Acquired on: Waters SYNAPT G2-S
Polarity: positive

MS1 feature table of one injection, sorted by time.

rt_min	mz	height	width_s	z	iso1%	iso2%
9.17	519.177	4.7e2	8	-	-	-
9.17	649.481	4.6e2	24	-	-	-
9.17	688.521	4.4e2	20	-	-	-
9.17	661.502	3.8e2	12	-	-	-
9.17	813.694	3.6e2	7	-	-	-
9.17	149.023	3.5e2	17	-	-	-
9.19	512.415	4.3e3	7	1	24	8
9.19	556.440	2.8e3	10	1	33	-
9.19	325.272	2.2e3	5	-	-	-
9.19	407.336	2.1e3	11	1	19	-
9.19	547.230	1.8e3	10	1	18	-
9.19	424.362	1.7e3	10	-	-	-
9.19	591.256	1.4e3	10	1	22	-
9.19	445.292	7.8e2	10	-	-	-
9.19	563.205	7.5e2	9	-	-	-
9.19	619.309	6.9e2	7	-	-	-
9.19	575.284	6.8e2	9	-	-	-
9.19	892.665	6.1e2	10	-	-	-
9.19	495.388	5.6e2	8	-	-	-
9.19	469.389	5.1e2	12	-	-	-
9.19	689.528	4.5e2	24	-	-	-
9.19	555.293	3.8e2	18	-	-	-
9.19	675.516	3.4e2	19	-	-	-
9.19	883.690	3.4e2	34	-	-	-
9.20	468.389	3.3e3	9	1	23	-
9.20	556.443	3.1e3	9	1	30	-
9.20	451.362	1.1e3	10	1	32	-
9.20	371.105	9.3e2	11	-	-	-
9.20	489.320	8.8e2	10	-	-	-
9.20	804.610	8.8e2	4	-	-	-
9.20	952.728	8.2e2	19	1	74	-
9.20	473.345	7.4e2	9	-	-	-
9.20	575.102	6.5e2	15	-	-	-
9.20	839.669	5.4e2	11	-	-	-
9.20	533.344	5.2e2	10	-	-	-
9.20	607.230	4.9e2	7	-	-	-
9.20	909.692	4.3e2	10	-	-	-
9.20	301.075	4.0e2	33	-	-	-
9.20	704.544	3.8e2	10	-	-	-
9.22	788.570	1.6e3	8	1	51	-
9.22	832.597	1.1e3	7	1	54	-
9.22	458.472	1.1e3	4	-	-	-
9.22	489.209	8.5e2	37	-	-	-
9.22	424.281	7.7e2	6	-	-	-
9.22	733.515	6.7e2	6	-	-	-
9.22	876.618	5.4e2	8	-	-	-
9.22	508.359	5.0e2	9	-	-	-
9.22	457.233	4.8e2	23	-	-	-
9.22	765.470	4.6e2	6	-	-	-
9.22	451.302	4.5e2	11	-	-	-
9.22	827.712	3.8e2	9	-	-	-
9.24	760.577	2.9e3	3	1	48	-
9.24	744.546	2.8e3	6	1	33	19
9.24	381.276	1.2e3	4	-	-	-
9.24	355.132	9.9e2	8	-	-	-
9.24	441.321	9.0e2	3	-	-	-
9.24	461.197	5.7e2	4	-	-	-
9.24	457.291	5.1e2	18	-	-	-
9.24	397.251	4.3e2	11	-	-	-
9.24	423.239	3.8e2	7	-	-	-
9.24	661.445	3.7e2	9	-	-	-
9.24	665.385	3.5e2	49	-	-	-
9.26	672.525	5.5e3	3	1	33	-
9.26	716.550	3.5e3	4	1	51	15
9.26	700.519	3.0e3	8	1	44	-
9.26	283.263	1.6e3	6	-	-	-
9.26	846.652	1.5e3	4	1	70	-
9.26	902.640	1.5e3	7	1	81	-
9.26	467.205	1.1e3	5	-	-	-
9.26	339.157	9.7e2	8	-	-	-
9.26	946.664	8.6e2	4	-	-	-
9.26	445.223	8.4e2	6	-	-	-
9.26	506.316	6.2e2	44	-	-	-
9.26	550.434	6.0e2	11	-	-	-
9.26	198.991	5.4e2	4	-	-	-
9.26	499.157	4.5e2	4	-	-	-
9.26	827.705	4.5e2	9	-	-	-
9.26	841.576	4.3e2	6	-	-	-
9.26	256.263	3.9e2	4	-	-	-
9.26	879.544	3.5e2	9	-	-	-
9.27	628.498	7.3e3	5	1	32	-
9.27	858.613	3.3e3	6	1	54	14
9.27	656.494	3.0e3	9	1	44	-
9.27	864.675	2.7e3	24	1	50	18
9.27	612.467	2.4e3	7	1	39	-
9.27	551.414	1.6e3	4	-	-	-
9.27	573.394	1.1e3	7	-	-	-
9.27	483.178	1.1e3	7	-	-	-
9.27	529.371	9.7e2	5	-	-	-
9.27	589.369	8.7e2	6	1	36	-
9.27	568.442	8.6e2	6	-	-	-
9.27	633.397	7.1e2	6	-	-	-
9.27	507.388	6.0e2	5	-	-	-
9.27	835.518	5.5e2	6	-	-	-
9.27	512.384	4.6e2	6	-	-	-
9.27	640.474	3.5e2	10	-	-	-
9.29	584.473	7.5e3	4	1	31	-
9.29	770.561	7.5e3	7	1	41	14
9.29	814.588	4.9e3	7	1	50	13
9.29	668.618	4.9e3	10	1	44	9
9.29	250.178	1.3e3	4	-	-	-
9.29	617.421	9.3e2	3	1	46	-
9.29	237.149	8.6e2	6	-	-	-
9.29	595.438	8.3e2	4	-	-	-
9.29	788.576	7.2e2	6	-	-	-
9.29	841.585	6.2e2	21	-	-	-
9.29	745.554	5.9e2	8	-	-	-
9.29	462.290	5.9e2	39	-	-	-
9.29	719.524	5.7e2	21	-	-	-
9.29	753.535	4.8e2	6	1	59	-
9.29	703.548	4.5e2	21	-	-	-
9.29	666.482	4.3e2	14	-	-	-
9.31	496.421	7.0e3	4	-	-	-
9.31	540.447	6.7e3	4	1	30	-
9.31	511.359	1.7e3	6	-	-	-
9.31	709.506	9.8e2	5	1	51	-
9.31	791.491	8.9e2	6	1	45	-
9.31	577.334	6.3e2	22	1	36	-
9.31	522.378	6.0e2	8	-	-	-
9.31	903.633	3.9e2	9	-	-	-
9.32	435.368	6.1e3	4	-	-	-
9.32	452.394	4.6e3	4	-	-	-
9.32	555.386	4.3e3	4	-	-	-
9.32	594.457	3.9e3	8	1	39	10
9.32	325.271	3.2e3	4	-	-	-
9.32	309.279	3.1e3	8	1	29	-
9.32	571.360	2.6e3	4	1	20	-
9.32	151.097	2.4e3	4	-	-	-
9.32	703.437	2.2e3	6	1	19	13
9.32	369.297	2.1e3	5	-	-	-
9.32	385.270	1.8e3	6	-	-	-
9.32	533.404	1.7e3	4	1	33	-
9.32	747.465	1.2e3	8	1	41	34
9.32	550.427	1.2e3	10	-	-	-
9.32	732.508	1.0e3	32	-	-	-
9.32	313.273	9.0e2	27	-	-	-
9.32	704.439	8.3e2	4	1	35	-
9.32	533.309	7.4e2	52	-	-	-
9.32	776.534	6.1e2	46	-	-	-
9.32	731.490	6.0e2	10	-	-	-
9.32	177.113	5.1e2	16	-	-	-
9.32	677.471	4.7e2	20	-	-	-
9.32	885.607	3.8e2	22	-	-	-
9.34	577.430	3.6e3	5	1	32	-
9.34	615.386	3.6e3	5	1	37	-
9.34	599.413	3.5e3	7	-	-	-
9.34	659.412	3.3e3	5	1	31	-
9.34	621.456	2.8e3	5	1	45	21
9.34	643.438	2.2e3	5	-	-	-
9.34	665.482	1.7e3	6	-	-	-
9.34	687.465	1.2e3	6	1	54	-
9.34	387.134	6.5e2	13	-	-	-
9.34	601.420	4.3e2	5	-	-	-
9.34	490.212	4.0e2	9	-	-	-
9.34	760.558	3.8e2	5	-	-	-
9.34	921.731	3.6e2	14	-	-	-
9.36	599.409	1.0e3	12	-	-	-
9.36	794.635	9.0e2	13	-	-	-
9.36	403.110	3.7e2	8	-	-	-
9.38	371.162	6.9e2	11	-	-	-
9.38	173.078	4.2e2	13	-	-	-
9.38	172.094	4.0e2	14	-	-	-
9.39	621.360	6.2e2	23	-	-	-
9.39	469.352	4.3e2	13	-	-	-
9.41	904.690	1.6e3	7	1	53	-
9.41	467.273	5.2e2	9	-	-	-
9.41	761.582	4.2e2	17	-	-	-
9.44	355.284	2.7e3	6	1	28	-
9.44	544.456	2.3e3	7	1	30	-
9.44	327.253	2.0e3	7	-	-	-
9.44	516.424	1.8e3	8	-	-	-
9.44	822.750	1.3e3	8	-	-	-
9.44	808.736	9.4e2	12	-	-	-
9.44	383.315	9.3e2	12	-	-	-
9.44	550.416	8.3e2	33	-	-	-
9.44	712.605	6.5e2	6	-	-	-
9.44	684.577	6.5e2	7	-	-	-
9.44	869.698	6.1e2	15	-	-	-
9.44	827.650	5.8e2	8	-	-	-
9.44	703.538	5.5e2	11	-	-	-
9.44	787.611	5.3e2	10	-	-	-
9.44	917.700	5.0e2	22	-	-	-
9.44	507.323	4.9e2	14	-	-	-
9.44	314.277	4.5e2	26	-	-	-
9.44	855.683	4.4e2	12	-	-	-
9.44	792.584	4.1e2	11	-	-	-
9.44	720.521	4.0e2	25	-	-	-
9.44	602.429	4.0e2	8	-	-	-
9.44	571.458	3.9e2	7	-	-	-
9.44	451.328	3.9e2	30	-	-	-
9.44	551.502	3.8e2	10	-	-	-
9.44	790.641	3.8e2	16	-	-	-
9.44	675.511	3.6e2	8	-	-	-
9.44	900.795	3.6e2	10	-	-	-
9.44	787.679	3.6e2	25	-	-	-
9.44	825.691	3.5e2	13	-	-	-
9.46	820.650	2.4e3	19	1	49	-
9.46	521.381	1.6e3	38	-	-	-
9.46	565.385	1.6e3	24	-	-	-
9.46	829.669	7.6e2	9	1	53	-
9.46	614.481	7.1e2	10	-	-	-
9.46	815.645	7.0e2	10	1	71	-
9.46	827.706	6.6e2	8	-	-	-
9.46	665.424	6.5e2	6	-	-	-
9.46	176.119	6.3e2	5	-	-	-
9.46	839.288	6.2e2	18	-	-	-
9.46	801.693	5.9e2	11	-	-	-
9.46	350.254	5.9e2	45	-	-	-
9.46	733.543	5.8e2	8	-	-	-
9.46	919.714	5.4e2	19	1	73	-
9.46	702.538	4.6e2	22	-	-	-
9.46	826.611	3.9e2	8	-	-	-
9.46	308.208	3.7e2	30	-	-	-
9.46	383.183	3.6e2	5	-	-	-
9.47	425.409	1.7e3	7	1	31	-
9.47	638.606	1.3e3	9	1	54	-
9.47	482.405	6.7e2	17	-	-	-
9.47	760.605	6.0e2	8	1	63	-
9.47	919.700	4.6e2	13	1	85	-
9.47	799.677	4.3e2	20	-	-	-
9.47	719.509	4.1e2	15	-	-	-
9.47	494.353	3.9e2	11	-	-	-
9.47	738.577	3.7e2	9	-	-	-
9.47	479.334	3.5e2	10	-	-	-
9.47	638.396	3.5e2	18	-	-	-
9.49	368.425	6.6e3	6	1	27	-
9.49	523.360	1.8e3	8	-	-	-
9.49	776.621	1.6e3	10	-	-	-
9.49	481.292	1.1e3	6	-	-	-
9.49	638.611	9.9e2	7	-	-	-
9.49	483.369	9.3e2	5	-	-	-
9.49	817.665	9.3e2	9	1	43	-
9.49	819.631	9.1e2	5	-	-	-
9.49	732.501	7.1e2	8	-	-	-
9.49	561.247	5.9e2	5	-	-	-
9.49	705.506	5.5e2	24	-	-	-
9.49	797.740	4.8e2	15	-	-	-
9.49	280.096	4.5e2	47	-	-	-
9.49	792.664	4.4e2	5	-	-	-
9.49	823.754	4.2e2	20	-	-	-
9.49	823.310	4.2e2	19	-	-	-
9.49	547.229	4.0e2	8	-	-	-
9.49	863.634	4.0e2	11	-	-	-
9.49	812.568	3.8e2	4	-	-	-
9.49	567.385	3.6e2	14	-	-	-
9.51	774.597	1.8e3	5	1	25	-
9.51	465.318	9.5e2	10	-	-	-
9.51	814.595	8.7e2	15	1	36	-
9.51	775.586	6.8e2	10	-	-	-
9.51	818.624	6.7e2	6	-	-	-
9.51	538.357	6.0e2	13	-	-	-
9.51	240.232	6.0e2	13	-	-	-
9.51	827.637	4.5e2	14	1	52	-
9.51	844.683	4.4e2	10	-	-	-
9.51	768.544	4.4e2	10	-	-	-
9.51	579.328	3.9e2	7	-	-	-
9.51	875.694	3.5e2	6	-	-	-
9.51	743.529	3.4e2	16	-	-	-
9.52	730.566	2.3e3	6	-	-	-
9.52	539.378	8.6e2	9	-	-	-
9.52	724.521	7.0e2	5	-	-	-
9.52	691.489	3.8e2	26	-	-	-
9.52	921.714	3.6e2	26	-	-	-
9.54	686.540	2.7e3	3	-	-	-
9.54	284.295	1.6e3	6	-	-	-
9.54	841.668	5.9e2	25	-	-	-
9.54	680.489	5.6e2	7	-	-	-
9.54	777.546	5.6e2	8	-	-	-
9.54	870.649	4.0e2	32	-	-	-
9.56	642.514	2.9e3	6	-	-	-
9.56	733.528	1.3e3	11	-	-	-
9.58	598.488	3.5e3	4	-	-	-
9.58	734.520	1.6e3	6	-	-	-
9.59	510.436	3.5e3	4	-	-	-
9.59	554.462	3.2e3	3	1	34	-
9.59	449.381	1.4e3	3	-	-	-
9.59	733.510	1.1e3	4	-	-	-
9.59	962.735	1.0e3	5	1	33	-
9.59	865.690	5.0e2	5	-	-	-
9.59	481.870	4.6e2	5	2	93	-
9.59	579.334	3.5e2	15	-	-	-
9.61	689.490	5.4e3	5	2	66	-
9.61	405.357	3.6e3	4	-	-	-
9.61	466.412	1.9e3	5	-	-	-
9.61	385.235	8.2e2	6	-	-	-
9.61	151.097	7.2e2	6	-	-	-
9.61	339.288	7.1e2	7	-	-	-
9.61	670.488	4.0e2	4	-	-	-
9.63	645.465	7.7e3	4	1	26	-
9.63	667.478	5.8e3	3	-	-	-
9.63	462.292	4.9e2	11	-	-	-
9.63	335.167	4.4e2	82	-	-	-
9.63	347.315	4.3e2	12	-	-	-
9.63	694.526	3.7e2	11	-	-	-
9.63	561.362	3.5e2	17	-	-	-
9.64	750.608	6.9e2	14	-	-	-
9.64	815.656	5.9e2	7	-	-	-
9.66	439.425	9.2e2	6	-	-	-
9.66	593.422	8.2e2	8	-	-	-
9.66	414.430	6.9e2	6	-	-	-
9.66	821.662	4.7e2	9	-	-	-
9.66	792.589	4.0e2	8	-	-	-
9.66	379.194	3.8e2	37	-	-	-
9.66	540.381	3.7e2	13	-	-	-
9.68	781.581	4.2e2	15	-	-	-
9.71	557.412	6.4e3	5	-	-	-
9.71	776.624	1.8e3	8	1	56	16
9.71	549.411	1.7e3	21	-	-	-
9.71	392.314	7.8e2	6	-	-	-
9.71	820.735	6.9e2	6	-	-	-
9.71	672.526	6.4e2	10	-	-	-
9.71	815.646	5.3e2	14	-	-	-
9.71	797.555	5.2e2	19	-	-	-
9.71	694.632	4.6e2	16	-	-	-
9.71	395.168	4.2e2	46	-	-	-
9.71	827.623	3.6e2	16	-	-	-
9.71	239.149	3.5e2	35	-	-	-
9.72	513.386	6.4e3	5	-	-	-
9.72	504.874	3.3e3	3	-	-	-
9.72	540.446	1.4e3	9	1	35	-
9.72	584.474	1.3e3	9	1	31	-
9.72	439.295	7.0e2	7	-	-	-
9.72	550.343	6.8e2	18	1	52	-
9.72	754.530	4.5e2	15	-	-	-
9.72	552.636	3.8e2	25	-	-	-
9.72	716.550	3.6e2	10	-	-	-
9.72	761.564	3.5e2	24	-	-	-
9.74	491.373	4.0e3	4	-	-	-
9.74	483.362	1.7e3	7	-	-	-
9.74	628.499	8.6e2	11	-	-	-
9.74	732.597	5.4e2	13	-	-	-
9.74	860.625	4.9e2	6	-	-	-
9.74	908.696	4.5e2	17	-	-	-
9.74	452.395	4.1e2	13	-	-	-
9.74	695.590	3.6e2	14	-	-	-
9.74	435.367	3.5e2	8	-	-	-
9.76	469.360	1.2e3	3	-	-	-
9.76	493.350	8.4e2	20	1	43	-
9.76	496.419	6.4e2	10	1	49	-
9.76	737.555	5.2e2	9	-	-	-
9.76	816.611	5.1e2	10	1	53	-
9.76	217.105	4.2e2	25	-	-	-
9.78	510.891	7.9e2	5	-	-	-
9.78	694.542	5.3e2	16	-	-	-
9.78	510.325	4.5e2	35	-	-	-
9.78	917.698	3.7e2	37	1	74	-
9.79	832.635	4.1e3	4	-	-	-
9.79	519.404	1.2e3	4	2	61	-
9.79	877.660	1.1e3	6	-	-	-
9.79	551.635	1.1e3	11	-	-	-
9.79	728.551	7.2e2	12	1	57	-
9.79	1020.776	6.5e2	4	1	53	-
9.79	566.392	6.2e2	28	-	-	-
9.79	772.573	5.7e2	10	1	75	-
9.79	689.477	5.6e2	15	-	-	-
9.79	689.499	4.9e2	13	-	-	-
9.79	770.573	3.8e2	8	-	-	-
9.81	788.606	4.5e3	3	1	38	-
9.81	684.523	9.4e2	10	1	31	-
9.81	816.599	4.0e2	11	-	-	-
9.81	513.380	3.6e2	5	-	-	-
9.83	744.582	3.1e3	3	1	46	-
9.83	402.357	5.7e2	103	-	-	-
9.83	640.498	5.5e2	10	-	-	-
9.83	768.704	3.8e2	18	-	-	-
9.83	607.362	3.4e2	24	-	-	-
9.84	700.556	2.7e3	3	-	-	-
9.84	593.345	8.6e2	6	1	36	-
9.84	577.372	5.7e2	8	-	-	-
9.86	656.530	2.9e3	3	-	-	-
9.86	578.423	5.9e2	3	-	-	-
9.86	489.282	5.4e2	17	-	-	-
9.86	737.549	4.0e2	22	-	-	-
9.88	723.539	4.5e2	6	-	-	-
9.88	702.532	4.1e2	41	-	-	-
9.88	485.303	4.0e2	67	-	-	-
9.88	813.693	3.4e2	17	-	-	-
9.90	612.504	2.7e3	4	-	-	-
9.90	406.330	8.8e2	3	-	-	-
9.90	551.335	5.8e2	17	-	-	-
9.90	422.302	5.5e2	4	-	-	-
9.90	693.527	4.4e2	4	-	-	-
9.90	732.580	3.9e2	13	-	-	-
9.90	750.608	3.7e2	11	-	-	-
9.90	839.644	3.6e2	7	-	-	-
9.90	870.655	3.6e2	27	-	-	-
9.90	187.145	3.6e2	70	-	-	-
9.91	568.478	2.6e3	4	-	-	-
9.91	705.507	6.8e2	73	-	-	-
9.91	512.379	5.8e2	18	-	-	-
9.91	523.340	5.2e2	4	-	-	-
9.91	507.364	4.7e2	6	-	-	-
9.91	173.079	3.4e2	95	-	-	-
9.93	419.372	2.6e3	4	-	-	-
9.93	524.451	2.3e3	3	-	-	-
9.93	353.302	8.7e2	4	-	-	-
9.93	133.086	7.0e2	26	-	-	-
9.93	776.616	5.0e2	13	-	-	-
9.93	747.547	4.8e2	34	-	-	-
9.93	822.763	4.3e2	5	-	-	-
